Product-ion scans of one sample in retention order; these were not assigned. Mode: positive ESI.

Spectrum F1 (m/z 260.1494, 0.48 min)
- 50-100%: 84.0809, 144.1019, 260.1511
- 15-50%: 86.0965, 130.0863
- 0-15%: 70.0655, 71.0494, 96.0449, 98.0603, 112.0756, 128.0706, 129.1023, 147.1124, 214.1433, 229.1099, 242.1379, 243.1687

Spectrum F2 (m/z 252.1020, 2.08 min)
- 50-100%: 252.1017
- 15-50%: 237.0784

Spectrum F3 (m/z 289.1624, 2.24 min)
- 50-100%: 90.9767, 289.1616
- 15-50%: 170.0964, 216.1015, 220.9345

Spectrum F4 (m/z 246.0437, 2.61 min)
- 50-100%: 223.0279, 241.0379
- 15-50%: 205.0168
- 0-15%: 86.0968, 185.0545, 225.1121, 242.0407

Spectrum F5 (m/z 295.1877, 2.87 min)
- 50-100%: 295.1880
- 0-15%: 136.0754, 138.0229, 170.9519, 196.0937, 237.1103, 277.1419

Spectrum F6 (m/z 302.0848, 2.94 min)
- 50-100%: 302.0844
- 0-15%: 51.9532, 61.8895, 79.8731, 105.1420, 110.9026, 159.0648, 210.0229, 211.0295

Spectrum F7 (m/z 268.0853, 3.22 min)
- 50-100%: 245.0694
- 15-50%: 227.0588, 263.0800
- 0-15%: 107.0490, 171.0332, 189.0430, 209.0485, 246.0734, 264.0838

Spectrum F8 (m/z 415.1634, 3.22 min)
- 50-100%: 245.0695, 263.0800
- 15-50%: 227.0589, 415.1633
- 0-15%: 246.0734

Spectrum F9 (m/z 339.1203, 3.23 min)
- 50-100%: 339.1188
- 0-15%: 53.0334, 80.9542, 82.0829, 84.0798, 138.0524, 209.0765, 304.1508

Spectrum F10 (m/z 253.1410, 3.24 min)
- 50-100%: 225.0904, 253.1409
- 15-50%: 207.0801
- 0-15%: 79.0544, 237.0797

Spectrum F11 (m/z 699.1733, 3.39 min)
- 50-100%: 369.0644, 387.0751
- 15-50%: 325.0749, 343.0844
- 0-15%: 137.9879, 249.0435, 317.1029, 344.0898, 370.0638, 388.0800, 505.2012

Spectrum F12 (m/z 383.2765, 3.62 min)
- 50-100%: 383.2767
- 0-15%: 365.2668

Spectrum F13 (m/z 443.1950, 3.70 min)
- 50-100%: 259.0852, 277.0957
- 15-50%: 241.0757, 443.1950
- 0-15%: 83.9116, 88.0678, 118.0861, 119.9085, 213.9563, 260.0876

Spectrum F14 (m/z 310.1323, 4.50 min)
- 50-100%: 269.1061, 287.1164, 305.1271
- 0-15%: 81.0699, 213.0800, 231.0901, 239.0948, 251.0948, 257.1056, 288.1201, 306.1309

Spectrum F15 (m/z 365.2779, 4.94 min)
- 50-100%: 126.0526, 240.2329, 262.2141, 307.2720
- 0-15%: 121.0542

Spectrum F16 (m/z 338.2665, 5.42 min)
- 50-100%: 338.2670
- 0-15%: 95.0854, 110.9890, 130.0650, 173.1372, 209.0779, 235.0278, 266.3150, 315.0606

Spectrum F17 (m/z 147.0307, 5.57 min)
- 50-100%: 124.0148
- 0-15%: 97.0075, 122.0192, 123.9643, 142.0254, 147.0307

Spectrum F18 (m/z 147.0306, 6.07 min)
- 50-100%: 124.0148
- 15-50%: 123.9643
- 0-15%: 64.9276, 97.0075, 122.0190, 142.0254, 147.0308

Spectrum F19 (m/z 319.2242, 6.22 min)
- 50-100%: 319.2246
- 0-15%: 60.0344, 62.9258, 86.9745, 197.2207, 199.8187

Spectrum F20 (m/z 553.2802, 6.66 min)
- 50-100%: 553.2808
- 15-50%: 523.2673
- 0-15%: 81.9308, 92.8937, 118.0714, 123.0414, 169.0434, 212.9132, 267.2368, 403.7710, 423.2526, 449.2326

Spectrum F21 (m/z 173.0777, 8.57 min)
- 50-100%: 173.0791
- 0-15%: 131.9298, 146.0711

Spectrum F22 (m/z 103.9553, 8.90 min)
- 50-100%: 62.9294
- 0-15%: 58.0655, 90.0288

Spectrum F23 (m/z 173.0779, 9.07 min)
- 50-100%: 173.0785
- 0-15%: 143.8753

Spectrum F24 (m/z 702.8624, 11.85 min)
- 50-100%: 158.9640, 226.9514
- 15-50%: 90.9766
- 0-15%: 107.9476, 294.9377, 343.2174, 362.9261, 404.2334, 428.6750

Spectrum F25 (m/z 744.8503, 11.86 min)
- 50-100%: 200.9519
- 15-50%: 64.9778, 336.9264
- 0-15%: 60.0034, 63.0665, 73.9479, 84.0928, 90.9763, 144.9021, 300.8015, 347.8836, 404.9106, 536.8531

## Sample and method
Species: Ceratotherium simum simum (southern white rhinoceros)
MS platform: Q Exactive
Setting: zoo
Material: feces
Extract: methanol-water (1:1)
Method: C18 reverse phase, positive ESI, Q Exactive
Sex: female
Latitude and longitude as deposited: 32.88 N, 117.23 W
Health: healthy
Data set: SD Zoo - Rhino fecal samples 2019
